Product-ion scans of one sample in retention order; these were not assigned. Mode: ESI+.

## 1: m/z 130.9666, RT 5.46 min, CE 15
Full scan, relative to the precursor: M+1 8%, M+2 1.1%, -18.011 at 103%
<peaks>
74.097: 53%;
84.947: 42%;
98.960: 97%;
100.959: 100%
</peaks>

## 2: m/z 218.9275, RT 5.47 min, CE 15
<peaks>
97.933: 54%;
114.051: 17%;
118.924: 19%;
128.066: 34%;
128.914: 35%;
132.901: 19%;
134.922: 18%;
135.985: 19%;
136.024: 22%;
136.931: 45%;
138.963: 76%;
140.958: 18%;
149.075: 39%;
151.925: 48%;
160.082: 28%;
161.131: 23%;
164.035: 26%;
174.078: 20%;
174.941: 17%;
184.192: 31%;
193.102: 18%;
217.087: 100%
</peaks>

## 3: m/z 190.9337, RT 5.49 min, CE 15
<peaks>
66.059: 26%;
69.075: 30%;
78.980: 19%;
80.081: 16%;
80.998: 12%;
89.001: 14%;
100.018: 14%;
104.062: 21%;
105.961: 16%;
107.049: 100%;
108.921: 13%;
111.878: 12%;
112.062: 35%;
113.958: 18%;
130.153: 39%;
132.901: 100%;
133.112: 46%;
135.045: 36%;
140.939: 49%;
146.968: 12%;
150.917: 22%;
153.874: 15%;
158.058: 20%;
161.008: 13%;
165.020: 14%;
170.125: 17%;
179.023: 12%
</peaks>

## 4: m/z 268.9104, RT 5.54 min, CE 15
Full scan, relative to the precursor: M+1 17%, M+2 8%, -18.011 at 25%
<peaks>
68.966: 30%;
72.937: 58%;
110.935: 23%;
125.963: 25%;
132.903: 91%;
139.862: 18%;
140.872: 57%;
145.965: 19%;
148.925: 37%;
148.935: 28%;
148.965: 29%;
150.913: 52%;
155.858: 92%;
156.896: 18%;
167.933: 19%;
174.089: 52%;
183.118: 22%;
185.933: 35%;
188.916: 24%;
190.933: 37%;
192.914: 33%;
196.126: 19%;
198.930: 33%;
200.010: 100%;
208.898: 29%;
210.883: 18%
</peaks>

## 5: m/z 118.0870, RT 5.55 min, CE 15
<peaks>
118.086: 100%;
118.256: 53%
</peaks>

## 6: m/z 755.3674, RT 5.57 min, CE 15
<peaks>
100.999: 35%;
116.036: 42%;
162.904: 52%;
171.081: 30%;
176.906: 26%;
187.970: 28%;
195.079: 38%;
219.013: 46%;
221.075: 33%;
226.867: 28%;
236.869: 52%;
241.077: 31%;
247.006: 30%;
258.009: 31%;
270.840: 27%;
305.761: 37%;
337.909: 29%;
362.886: 46%;
367.336: 50%;
373.211: 30%;
384.680: 33%;
413.714: 25%;
459.197: 28%;
554.329: 30%;
581.840: 34%;
620.259: 30%;
628.690: 37%;
680.016: 32%;
696.344: 33%;
710.345: 27%;
718.029: 26%;
721.301: 34%;
746.358: 100%;
746.370: 38%;
747.344: 28%;
755.373: 31%
</peaks>

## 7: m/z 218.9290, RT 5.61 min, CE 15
<peaks>
91.055: 50%;
115.056: 60%;
117.055: 42%;
118.064: 63%;
118.920: 28%;
119.010: 57%;
119.082: 62%;
120.053: 55%;
120.953: 37%;
128.064: 100%;
132.069: 92%;
132.903: 58%;
133.910: 40%;
136.931: 52%;
139.146: 33%;
148.021: 42%;
150.916: 35%;
158.979: 27%;
168.929: 47%;
189.066: 38%;
192.869: 43%;
202.052: 55%;
203.081: 42%;
204.081: 62%;
209.873: 62%
</peaks>

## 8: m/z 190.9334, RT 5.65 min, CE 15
<peaks>
105.071: 19%;
107.052: 31%;
132.905: 100%;
133.900: 17%;
135.037: 36%;
138.943: 24%;
151.111: 56%;
152.041: 21%;
157.087: 40%;
168.927: 34%;
182.230: 30%
</peaks>

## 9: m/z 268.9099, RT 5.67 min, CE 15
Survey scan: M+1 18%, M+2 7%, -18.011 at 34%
<peaks>
98.962: 61%;
105.071: 30%;
106.067: 54%;
115.055: 61%;
130.928: 72%;
132.906: 94%;
135.921: 26%;
136.931: 27%;
142.078: 33%;
151.926: 56%;
155.860: 72%;
161.083: 100%;
163.135: 50%;
164.193: 28%;
165.137: 41%;
167.917: 35%;
169.869: 33%;
171.858: 35%;
172.868: 76%;
173.921: 37%;
198.934: 30%;
199.761: 37%;
210.878: 24%;
210.884: 97%;
211.882: 83%;
212.875: 28%;
220.885: 50%;
228.896: 78%;
254.035: 37%;
264.804: 41%
</peaks>

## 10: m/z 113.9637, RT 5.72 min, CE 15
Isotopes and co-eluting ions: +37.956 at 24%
<peaks>
114.045: 100%
</peaks>

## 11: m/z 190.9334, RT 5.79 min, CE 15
<peaks>
104.908: 22%;
107.050: 100%;
135.045: 91%;
135.114: 18%;
150.916: 57%;
189.065: 24%
</peaks>

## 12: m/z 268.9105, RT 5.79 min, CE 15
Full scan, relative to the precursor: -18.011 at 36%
<peaks>
85.120: 24%;
89.906: 54%;
121.979: 32%;
130.906: 62%;
132.902: 57%;
132.907: 79%;
133.056: 39%;
133.904: 38%;
140.877: 29%;
149.911: 57%;
150.916: 33%;
155.860: 100%;
160.085: 54%;
166.933: 57%;
174.097: 47%;
185.135: 67%;
187.881: 70%;
192.870: 28%;
192.936: 42%;
195.910: 44%;
198.931: 44%;
208.864: 70%;
209.867: 54%;
211.882: 33%;
212.866: 36%;
212.879: 34%;
212.945: 44%;
224.114: 42%;
225.897: 26%;
227.180: 34%;
228.017: 65%;
228.886: 33%;
234.945: 24%;
252.129: 42%;
256.785: 26%;
264.805: 24%
</peaks>

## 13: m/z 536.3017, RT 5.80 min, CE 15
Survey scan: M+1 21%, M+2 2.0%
<peaks>
105.030: 2%;
112.038: 4%;
154.048: 4%;
168.006: 4%;
206.175: 2%;
207.076: 4%;
213.958: 3%;
225.084: 27%;
226.089: 5%;
278.144: 4%;
279.152: 3%;
305.157: 3%;
306.141: 3%;
306.149: 3%;
324.151: 27%;
324.161: 11%;
325.152: 2%;
325.165: 4%;
334.102: 2%;
334.169: 3%;
347.796: 2%;
377.216: 8%;
378.221: 4%;
379.230: 3%;
386.931: 3%;
398.707: 3%;
402.394: 3%;
405.214: 8%;
418.092: 3%;
418.721: 3%;
423.221: 60%;
424.219: 12%;
424.228: 9%;
512.801: 3%;
518.300: 3%;
536.303: 100%
</peaks>

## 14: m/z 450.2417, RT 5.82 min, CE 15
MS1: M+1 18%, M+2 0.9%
<peaks>
56.050: 1%;
112.062: 1%;
129.863: 1%;
155.066: 1%;
197.182: 3%;
199.906: 2%;
205.924: 3%;
218.809: 1%;
225.096: 2%;
233.183: 1%;
244.790: 1%;
244.882: 1%;
261.785: 1%;
279.119: 2%;
284.073: 2%;
305.229: 1%;
308.805: 1%;
310.137: 1%;
315.142: 1%;
320.301: 1%;
320.755: 1%;
326.048: 2%;
336.791: 2%;
342.228: 1%;
346.883: 2%;
348.212: 2%;
352.767: 1%;
355.359: 2%;
363.222: 2%;
385.165: 1%;
396.732: 1%;
416.258: 2%;
424.742: 1%;
426.479: 2%;
432.196: 2%;
450.241: 100%
</peaks>

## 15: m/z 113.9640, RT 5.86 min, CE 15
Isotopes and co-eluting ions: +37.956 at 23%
<peaks>
50.146: 100%;
54.407: 94%
</peaks>

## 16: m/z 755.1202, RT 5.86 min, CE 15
<peaks>
125.002: 29%;
129.064: 39%;
184.073: 100%;
222.108: 19%;
239.170: 27%;
241.084: 23%;
269.943: 24%;
322.056: 23%;
357.185: 20%;
366.732: 21%;
370.181: 17%;
418.303: 22%;
463.252: 27%;
478.248: 17%;
516.242: 31%;
525.775: 21%;
534.264: 30%;
541.195: 19%;
546.870: 30%;
550.268: 26%;
562.139: 19%;
568.270: 21%;
571.353: 19%;
585.331: 28%;
610.124: 23%;
611.622: 20%;
621.117: 27%;
628.271: 19%;
641.799: 33%;
642.669: 21%;
650.310: 18%;
650.819: 28%;
692.902: 18%;
711.668: 33%;
720.353: 29%;
729.353: 18%
</peaks>

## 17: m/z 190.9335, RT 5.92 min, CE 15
<peaks>
81.067: 27%;
88.965: 29%;
94.066: 29%;
106.048: 29%;
121.995: 100%;
130.077: 71%;
132.902: 59%;
151.053: 57%;
168.062: 41%
</peaks>

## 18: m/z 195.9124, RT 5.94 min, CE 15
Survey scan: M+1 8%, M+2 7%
<peaks>
72.937: 41%;
78.984: 61%;
98.975: 88%;
109.963: 49%;
113.938: 45%;
113.963: 69%;
115.055: 53%;
124.906: 65%;
140.896: 63%;
153.144: 100%;
193.074: 96%
</peaks>

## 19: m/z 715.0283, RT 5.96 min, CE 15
<peaks>
71.020: 85%;
84.045: 17%;
126.015: 24%;
163.182: 28%;
171.059: 24%;
174.134: 18%;
177.819: 27%;
198.081: 17%;
297.785: 17%;
337.272: 24%;
341.668: 21%;
354.654: 19%;
356.876: 27%;
364.734: 20%;
391.972: 17%;
430.807: 16%;
468.498: 16%;
482.273: 24%;
530.107: 17%;
533.581: 17%;
555.415: 22%;
555.752: 17%;
563.799: 19%;
610.312: 16%;
612.426: 22%;
632.902: 16%;
639.216: 20%;
651.335: 17%;
662.181: 19%;
681.657: 19%;
681.844: 48%;
681.861: 67%;
687.852: 17%;
700.663: 25%;
712.536: 34%;
715.031: 100%
</peaks>

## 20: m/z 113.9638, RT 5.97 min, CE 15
<peaks>
66.603: 100%
</peaks>

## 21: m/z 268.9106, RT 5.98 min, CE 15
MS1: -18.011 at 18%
<peaks>
91.056: 30%;
97.966: 46%;
128.062: 96%;
131.086: 66%;
132.905: 41%;
134.988: 28%;
137.074: 76%;
137.868: 39%;
138.150: 34%;
140.070: 30%;
147.116: 60%;
149.904: 92%;
155.021: 64%;
155.860: 50%;
156.892: 38%;
162.021: 30%;
163.969: 44%;
164.929: 68%;
169.074: 80%;
171.854: 30%;
172.866: 28%;
182.871: 30%;
183.067: 86%;
188.015: 30%;
188.117: 40%;
191.890: 36%;
200.142: 46%;
207.219: 74%;
210.882: 100%;
253.053: 56%;
254.055: 34%;
260.744: 40%
</peaks>

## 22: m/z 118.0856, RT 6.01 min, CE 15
<peaks>
81.732: 33%;
91.056: 100%;
92.772: 79%;
118.088: 48%
</peaks>

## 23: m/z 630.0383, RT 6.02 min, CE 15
<peaks>
98.061: 44%;
140.066: 51%;
159.996: 50%;
175.111: 53%;
184.072: 51%;
209.133: 52%;
286.133: 47%;
286.138: 59%;
299.040: 54%;
303.376: 41%;
314.077: 59%;
319.787: 68%;
325.164: 43%;
331.175: 87%;
342.119: 46%;
369.058: 96%;
384.190: 57%;
406.667: 54%;
422.238: 69%;
427.089: 43%;
428.293: 51%;
452.209: 68%;
493.185: 46%;
503.615: 62%;
529.621: 74%;
535.108: 44%;
547.693: 56%;
551.176: 54%;
552.914: 72%;
554.183: 54%;
554.290: 49%;
566.341: 51%;
589.273: 56%;
597.415: 57%;
611.216: 78%;
625.641: 100%
</peaks>

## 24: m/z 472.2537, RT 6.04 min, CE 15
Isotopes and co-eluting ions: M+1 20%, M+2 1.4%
<peaks>
59.960: 12%;
61.075: 10%;
76.057: 22%;
95.027: 9%;
126.042: 13%;
127.035: 15%;
135.083: 12%;
146.190: 14%;
151.805: 11%;
155.083: 11%;
165.181: 12%;
184.074: 9%;
197.836: 11%;
208.937: 14%;
247.812: 10%;
250.956: 9%;
253.158: 9%;
262.198: 29%;
303.806: 9%;
309.981: 16%;
337.760: 12%;
348.182: 15%;
362.846: 9%;
365.189: 12%;
367.332: 19%;
374.769: 9%;
392.432: 20%;
400.035: 11%;
411.942: 10%;
412.183: 11%;
413.674: 9%;
425.121: 12%;
432.767: 11%;
437.058: 9%;
437.118: 11%;
472.252: 100%
</peaks>

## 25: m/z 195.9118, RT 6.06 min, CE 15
<peaks>
74.936: 52%;
89.939: 45%;
96.963: 50%;
121.114: 39%;
138.953: 37%;
140.953: 33%;
145.928: 43%;
154.077: 33%;
156.961: 100%;
169.102: 76%;
183.077: 33%
</peaks>

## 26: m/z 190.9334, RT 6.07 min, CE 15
<peaks>
105.071: 41%;
107.051: 56%;
116.061: 71%;
117.062: 49%;
132.902: 50%;
145.055: 31%;
150.912: 52%;
152.063: 50%;
159.011: 67%;
159.016: 100%;
162.140: 54%;
165.072: 40%;
174.087: 44%;
176.059: 56%;
177.022: 44%;
177.027: 21%
</peaks>

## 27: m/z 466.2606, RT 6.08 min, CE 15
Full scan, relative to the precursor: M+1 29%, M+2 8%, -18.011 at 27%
<peaks>
70.067: 86%;
77.040: 75%;
91.054: 49%;
131.086: 63%;
160.987: 100%;
162.965: 43%;
170.914: 51%;
183.080: 49%;
183.114: 82%;
184.075: 45%;
191.050: 63%;
195.121: 63%;
199.150: 45%;
211.148: 49%;
225.165: 63%;
229.161: 55%;
235.145: 64%;
235.151: 46%;
250.938: 55%;
253.156: 43%;
270.234: 57%;
281.231: 51%;
286.092: 92%;
293.218: 47%;
305.001: 69%;
312.830: 41%;
326.069: 59%;
326.791: 90%;
340.772: 57%;
370.206: 65%;
380.299: 65%;
408.212: 65%;
410.135: 92%;
412.283: 57%;
448.385: 47%;
452.996: 67%
</peaks>

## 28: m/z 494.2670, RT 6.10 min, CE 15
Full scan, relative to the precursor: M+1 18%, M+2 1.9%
<peaks>
62.993: 2%;
81.899: 1%;
88.933: 1%;
106.026: 1%;
115.147: 1%;
131.024: 1%;
134.101: 1%;
154.882: 1%;
158.105: 1%;
162.091: 1%;
173.129: 1%;
184.962: 2%;
188.105: 1%;
189.104: 1%;
222.962: 1%;
238.116: 1%;
254.057: 1%;
262.155: 1%;
275.841: 1%;
298.759: 1%;
315.772: 1%;
322.175: 1%;
333.306: 1%;
347.168: 1%;
356.983: 1%;
402.678: 1%;
410.201: 1%;
423.840: 1%;
433.864: 1%;
443.683: 1%;
445.300: 1%;
449.243: 1%;
466.170: 1%;
471.502: 1%;
474.157: 1%;
494.268: 100%
</peaks>

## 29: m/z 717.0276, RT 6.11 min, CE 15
<peaks>
70.065: 53%;
120.082: 88%;
162.104: 90%;
191.094: 58%;
217.135: 53%;
242.150: 58%;
325.235: 61%;
354.068: 56%;
397.227: 56%;
419.235: 51%;
419.255: 66%;
423.249: 47%;
446.834: 54%;
447.187: 49%;
451.764: 80%;
452.257: 52%;
494.668: 61%;
506.784: 86%;
523.285: 53%;
536.825: 57%;
575.483: 80%;
575.512: 78%;
578.727: 53%;
585.607: 67%;
596.307: 63%;
604.329: 55%;
621.117: 53%;
625.292: 96%;
631.423: 47%;
657.797: 70%;
664.851: 62%;
666.310: 56%;
674.025: 52%;
674.376: 48%;
676.213: 100%;
686.015: 54%
</peaks>

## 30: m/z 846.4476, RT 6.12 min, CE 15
<peaks>
70.059: 25%;
112.085: 28%;
183.153: 26%;
184.075: 22%;
201.086: 27%;
280.039: 30%;
316.246: 22%;
329.171: 26%;
349.180: 22%;
595.089: 23%;
606.617: 23%;
636.350: 36%;
637.664: 32%;
655.258: 31%;
666.116: 32%;
669.965: 23%;
674.681: 21%;
679.314: 28%;
701.031: 29%;
710.266: 41%;
720.790: 41%;
721.581: 28%;
722.776: 22%;
722.953: 21%;
734.537: 36%;
750.868: 21%;
808.560: 36%;
809.087: 55%;
810.094: 24%;
821.081: 40%;
821.443: 36%;
824.623: 44%;
832.958: 31%;
834.741: 25%;
840.418: 100%;
841.107: 45%
</peaks>

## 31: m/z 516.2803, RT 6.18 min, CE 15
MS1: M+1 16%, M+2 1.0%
<peaks>
68.090: 1%;
69.102: 1%;
75.978: 1%;
76.937: 1%;
123.054: 1%;
136.929: 1%;
145.101: 1%;
164.831: 1%;
165.128: 1%;
167.160: 1%;
173.133: 2%;
175.146: 1%;
227.141: 1%;
281.912: 1%;
285.704: 1%;
287.265: 1%;
304.724: 1%;
323.374: 1%;
327.088: 1%;
334.144: 1%;
338.771: 1%;
354.329: 1%;
360.018: 1%;
360.760: 2%;
372.008: 1%;
378.655: 2%;
393.247: 1%;
394.070: 1%;
404.786: 2%;
409.368: 1%;
421.891: 1%;
428.219: 1%;
476.722: 1%;
495.263: 1%;
508.296: 1%;
516.281: 100%
</peaks>

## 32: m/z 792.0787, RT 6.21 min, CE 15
<peaks>
123.080: 16%;
184.073: 60%;
195.234: 20%;
345.839: 31%;
380.197: 20%;
385.270: 20%;
415.460: 17%;
452.245: 16%;
494.676: 26%;
507.555: 23%;
545.263: 18%;
579.566: 19%;
583.100: 18%;
649.513: 100%;
650.509: 23%;
650.524: 45%;
651.521: 72%;
651.535: 39%;
652.538: 31%;
657.883: 16%;
658.888: 18%;
678.361: 18%;
680.185: 33%;
692.126: 27%;
697.755: 20%;
715.527: 19%;
717.003: 26%;
723.500: 47%;
737.683: 20%;
763.706: 26%;
767.416: 20%;
772.391: 15%;
779.899: 50%;
785.409: 18%;
790.536: 32%;
792.087: 30%
</peaks>

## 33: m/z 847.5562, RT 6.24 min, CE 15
<peaks>
86.096: 68%;
120.082: 74%;
129.101: 41%;
136.076: 37%;
184.074: 52%;
508.668: 43%;
677.781: 34%;
717.227: 35%;
739.519: 45%;
758.118: 52%;
758.253: 33%;
764.110: 54%;
765.674: 58%;
778.813: 67%;
786.545: 33%;
789.175: 44%;
791.515: 48%;
795.536: 37%;
802.586: 89%;
804.814: 37%;
807.341: 39%;
810.163: 53%;
813.586: 100%;
813.665: 35%;
814.295: 50%;
814.785: 43%;
815.659: 58%;
818.076: 69%;
820.003: 80%;
821.077: 79%;
823.392: 60%;
824.578: 41%;
824.622: 46%;
838.126: 64%;
845.346: 36%;
845.647: 65%
</peaks>

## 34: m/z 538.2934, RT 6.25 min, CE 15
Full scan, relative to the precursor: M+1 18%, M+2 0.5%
<peaks>
82.016: 5%;
91.058: 5%;
119.088: 3%;
121.106: 4%;
174.085: 3%;
180.135: 5%;
187.073: 5%;
212.862: 6%;
224.799: 6%;
269.882: 3%;
278.870: 3%;
290.772: 17%;
314.829: 4%;
342.183: 3%;
392.260: 5%;
420.753: 3%;
424.926: 3%;
440.677: 4%;
445.776: 4%;
446.404: 7%;
446.965: 3%;
457.100: 3%;
458.701: 4%;
471.657: 4%;
478.323: 3%;
484.246: 5%;
497.176: 4%;
501.283: 6%;
501.322: 11%;
502.257: 4%;
513.801: 3%;
518.791: 4%;
519.360: 5%;
520.272: 5%;
534.674: 3%;
538.292: 100%
</peaks>

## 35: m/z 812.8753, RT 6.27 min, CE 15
<peaks>
84.082: 77%;
110.072: 100%;
120.080: 78%;
129.102: 47%;
136.077: 66%;
184.073: 61%;
185.075: 46%;
195.076: 35%;
270.146: 31%;
424.201: 36%;
479.217: 30%;
512.749: 32%;
619.631: 37%;
624.306: 40%;
635.310: 31%;
648.335: 40%;
664.363: 33%;
671.483: 46%;
673.506: 35%;
677.837: 32%;
712.268: 52%;
727.202: 66%;
739.863: 32%;
764.734: 68%;
767.572: 35%;
771.071: 31%;
781.106: 34%;
781.936: 43%;
785.470: 66%;
786.714: 56%;
789.893: 56%;
790.205: 31%;
802.028: 41%;
806.459: 80%;
807.403: 36%;
807.706: 36%
</peaks>

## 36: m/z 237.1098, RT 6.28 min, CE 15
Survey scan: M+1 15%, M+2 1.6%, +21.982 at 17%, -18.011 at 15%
<peaks>
67.052: 9%;
72.941: 8%;
80.053: 6%;
103.056: 6%;
109.105: 7%;
117.911: 8%;
118.920: 10%;
128.062: 6%;
132.905: 100%;
133.911: 94%;
134.114: 6%;
134.180: 7%;
137.028: 12%;
137.976: 13%;
149.906: 50%;
150.004: 8%;
151.918: 8%;
151.923: 32%;
152.912: 13%;
154.963: 14%;
155.858: 12%;
156.889: 33%;
156.896: 13%;
157.925: 10%;
163.035: 22%;
166.076: 8%;
167.089: 10%;
167.915: 20%;
168.922: 39%;
168.930: 11%;
177.901: 7%;
177.918: 16%;
183.079: 15%;
185.926: 33%;
194.121: 10%;
213.922: 8%
</peaks>

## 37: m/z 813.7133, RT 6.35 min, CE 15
<peaks>
96.080: 46%;
106.052: 36%;
110.073: 57%;
129.104: 50%;
169.135: 28%;
177.159: 33%;
184.072: 100%;
187.143: 37%;
298.120: 34%;
314.833: 32%;
399.340: 55%;
415.218: 55%;
518.225: 49%;
531.262: 27%;
579.988: 46%;
646.284: 48%;
646.489: 38%;
673.510: 58%;
674.404: 29%;
678.333: 42%;
682.583: 50%;
684.339: 43%;
690.351: 30%;
699.351: 46%;
700.009: 29%;
709.009: 55%;
729.601: 55%;
730.271: 27%;
742.815: 28%;
761.402: 35%;
772.101: 51%;
776.949: 55%;
784.368: 34%;
786.752: 34%;
793.700: 40%;
807.049: 37%
</peaks>

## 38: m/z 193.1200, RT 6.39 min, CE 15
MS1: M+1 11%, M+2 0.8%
<peaks>
55.912: 22%;
66.923: 21%;
67.003: 38%;
67.932: 42%;
68.100: 38%;
69.014: 100%;
69.918: 54%;
70.003: 24%;
73.953: 22%;
76.929: 18%;
77.111: 23%;
77.894: 23%;
77.950: 20%;
82.866: 15%;
82.962: 21%;
84.914: 26%;
85.100: 26%;
92.040: 33%;
96.045: 33%;
110.106: 24%;
118.862: 21%;
120.097: 20%;
123.852: 20%;
126.987: 33%;
128.854: 15%;
136.989: 18%;
144.133: 25%;
145.854: 14%;
146.946: 15%;
149.060: 33%;
161.170: 16%;
161.990: 16%;
163.140: 17%;
166.118: 18%;
169.078: 21%;
190.050: 19%
</peaks>

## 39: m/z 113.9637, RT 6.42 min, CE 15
<peaks>
56.544: 54%;
104.953: 100%
</peaks>

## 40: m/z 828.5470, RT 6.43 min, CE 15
<peaks>
86.096: 17%;
125.003: 6%;
137.136: 4%;
146.981: 6%;
184.073: 36%;
263.129: 6%;
316.179: 5%;
332.826: 4%;
513.234: 8%;
606.946: 4%;
623.497: 6%;
623.506: 6%;
624.504: 6%;
632.770: 11%;
639.863: 5%;
644.474: 4%;
645.482: 100%;
646.482: 33%;
647.492: 15%;
647.504: 13%;
662.275: 5%;
678.874: 6%;
717.376: 4%;
727.509: 5%;
727.898: 4%;
745.486: 4%;
763.604: 5%;
769.469: 60%;
769.485: 24%;
770.482: 27%;
771.474: 4%;
771.488: 15%;
801.403: 6%;
806.167: 6%;
820.373: 5%;
828.546: 99%
</peaks>

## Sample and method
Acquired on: Waters SYNAPT G2-S
